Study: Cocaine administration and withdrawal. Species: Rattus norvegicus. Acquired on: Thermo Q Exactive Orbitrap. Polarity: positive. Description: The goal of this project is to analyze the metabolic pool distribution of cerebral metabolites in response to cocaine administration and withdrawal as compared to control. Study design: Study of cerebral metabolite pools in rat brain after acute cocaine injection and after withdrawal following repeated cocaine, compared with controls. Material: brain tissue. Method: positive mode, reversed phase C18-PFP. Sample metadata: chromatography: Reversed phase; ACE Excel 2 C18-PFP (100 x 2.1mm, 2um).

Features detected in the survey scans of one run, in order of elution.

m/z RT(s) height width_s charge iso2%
306.0 105 3.1e4 3 - -
145.2 106 8.4e4 19 - -
201.1 106 6.6e4 2 - -
220.1 106 6.0e4 3 - -
184.1 106 4.3e4 4 - -
155.1 106 2.8e4 19 - -
167.1 107 8.2e4 3 - -
222.1 107 3.0e4 18 - -
290.2 107 6.8e4 2 1 -
237.1 107 3.4e4 2 - -
333.2 107 3.5e4 2 - -
251.2 108 1.0e5 2 1 -
279.1 108 6.1e4 2 - -
185.2 108 5.5e4 6 - -
384.9 109 9.1e4 2 1 13
257.0 109 8.5e4 2 - -
161.1 109 3.7e4 7 - -
414.0 109 1.1e5 2 1 -
95.6 109 8.4e4 2 - -
218.1 109 5.2e4 3 - -
239.1 109 4.4e4 2 - -
287.0 109 3.8e4 2 - -
586.0 109 3.4e4 2 - -
544.0 109 2.9e4 2 - -
346.2 110 1.1e5 2 - -
128.3 110 7.5e4 2 - -
234.0 110 7.4e4 3 - -
345.2 110 3.4e4 3 - -
82.9 110 3.4e4 4 - -
532.1 110 3.4e4 2 - -
235.1 110 3.0e4 2 - -
232.0 110 2.7e4 7 - -
172.3 110 1.2e5 2 - -
151.2 111 6.3e4 2 - -
478.0 111 4.1e4 3 - -
336.9 111 3.9e4 2 - -
101.2 111 3.5e4 20 - -
686.0 111 3.0e4 2 - -
225.8 111 1.1e5 2 - -
296.9 111 5.6e4 2 - -
